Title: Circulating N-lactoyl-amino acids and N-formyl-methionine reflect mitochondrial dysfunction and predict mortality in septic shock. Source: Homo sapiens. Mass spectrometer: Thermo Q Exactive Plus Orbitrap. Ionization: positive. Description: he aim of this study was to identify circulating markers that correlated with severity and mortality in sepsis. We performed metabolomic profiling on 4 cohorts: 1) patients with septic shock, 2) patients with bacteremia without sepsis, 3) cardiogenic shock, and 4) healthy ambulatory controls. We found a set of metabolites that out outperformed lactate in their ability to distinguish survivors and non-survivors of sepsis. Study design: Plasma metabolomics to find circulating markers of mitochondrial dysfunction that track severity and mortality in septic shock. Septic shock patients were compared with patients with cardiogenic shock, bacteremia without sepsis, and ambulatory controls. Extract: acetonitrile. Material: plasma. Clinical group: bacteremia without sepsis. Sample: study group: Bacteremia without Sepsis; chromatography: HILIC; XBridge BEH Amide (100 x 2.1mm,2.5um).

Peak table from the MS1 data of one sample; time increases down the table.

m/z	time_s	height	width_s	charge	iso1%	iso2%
283.108	88	5.6e5	6	-	-	-
285.124	88	5.5e5	5	-	-	-
446.186	88	5.2e5	5	-	-	-
284.116	88	4.7e5	8	-	-	-
142.123	88	3.7e5	5	-	-	-
207.113	88	3.5e5	25	-	-	-
169.097	88	3.4e5	8	-	-	-
198.128	88	2.9e5	5	-	-	-
155.107	88	2.7e5	6	-	-	-
151.063	88	2.1e5	6	-	-	-
358.295	88	2.0e5	5	-	-	-
122.096	88	1.1e5	7	-	-	-
199.144	88	9.8e4	6	-	-	-
80.049	89	1.1e6	8	-	-	-
182.081	89	9.6e5	19	-	-	-
325.249	89	5.8e5	6	-	-	-
346.122	89	5.8e5	5	-	-	-
183.149	89	5.4e5	6	-	-	-
830.568	89	4.3e5	7	-	-	-
816.590	89	3.6e5	5	-	-	-
330.264	89	3.2e5	5	-	-	-
98.983	89	2.5e5	10	-	-	-
300.134	89	2.1e5	25	-	-	-
370.306	89	1.7e5	5	-	-	-
166.144	89	1.5e5	5	-	-	-
89.728	90	1.5e6	3	-	-	-
90.176	90	1.4e6	5	-	-	-
378.112	90	1.3e6	5	1	21	-
279.064	90	1.1e6	6	-	-	-
790.574	90	1.0e6	6	1	37	-
822.634	90	9.2e5	5	1	50	28
804.553	90	8.7e5	5	1	61	-
87.509	90	8.1e5	3	-	-	-
86.726	90	6.7e5	5	-	-	-
92.731	90	6.6e5	5	-	-	-
820.583	90	4.9e5	5	-	-	-
89.615	90	4.7e5	5	-	-	-
88.288	90	4.6e5	5	-	-	-
848.652	90	4.5e5	6	1	61	-
750.544	90	3.4e5	6	1	34	-
92.843	90	3.2e5	5	-	-	-
764.558	90	3.0e5	7	-	-	-
822.598	90	3.0e5	5	-	-	-
876.682	90	3.0e5	8	1	64	-
860.615	90	2.8e5	5	-	-	-
195.639	90	2.7e5	5	-	-	-
92.955	90	1.9e5	6	-	-	-
85.173	90	1.9e5	6	-	-	-
185.077	90	1.5e5	13	-	-	-
87.286	91	1.3e6	7	-	-	-
86.949	91	1.2e6	6	-	-	-
792.552	91	5.0e5	7	1	45	-
748.526	91	3.8e5	3	-	-	-
778.537	91	3.5e5	7	-	-	-
90.289	91	3.0e5	8	-	-	-
155.070	91	2.5e5	8	-	-	-
752.559	91	2.2e5	7	-	-	-
716.558	91	1.6e5	7	-	-	-
790.539	91	1.3e5	6	-	-	-
84.394	93	1.3e6	5	-	-	-
764.522	93	1.2e6	6	1	42	-
766.537	93	6.1e5	7	1	49	-
754.539	93	5.6e5	7	1	42	-
172.097	93	5.5e5	7	-	-	-
724.526	93	2.4e5	8	-	-	-
373.158	93	2.0e5	6	-	-	-
153.077	93	1.3e5	6	-	-	-
740.523	94	1.3e6	5	1	45	-
84.060	94	7.4e5	6	-	-	-
770.566	94	7.3e5	8	1	47	-
189.639	94	7.0e5	7	2	13	-
718.573	94	5.7e5	8	1	47	-
135.101	94	5.3e5	10	-	-	-
431.316	94	5.2e5	6	-	-	-
184.068	94	3.8e5	10	-	-	-
704.523	94	3.1e5	5	-	-	-
87.621	94	3.0e5	8	-	-	-
169.133	94	2.4e5	6	-	-	-
189.890	94	2.3e5	8	-	-	-
86.095	94	2.1e5	9	-	-	-
426.101	94	1.9e5	10	-	-	-
196.647	94	1.4e5	5	-	-	-
191.081	94	1.3e5	19	-	-	-
85.841	94	1.3e5	6	-	-	-
193.097	94	1.2e5	8	-	-	-
746.567	95	1.5e6	7	1	50	16
746.604	95	1.2e6	10	1	49	-
706.537	95	1.1e6	6	1	29	-
478.298	95	1.0e6	3	-	-	-
742.537	95	9.0e5	6	1	49	-
125.000	95	8.0e5	8	-	-	-
718.537	95	7.2e5	5	-	-	-
81.393	95	5.4e5	6	-	-	-
130.065	95	4.5e5	12	-	-	-
211.144	95	4.3e5	7	-	-	-
551.359	95	4.0e5	3	-	-	-
84.730	95	3.7e5	7	-	-	-
86.096	95	3.2e5	19	-	-	-
720.589	95	3.1e5	9	-	-	-
720.552	95	2.6e5	5	-	-	-
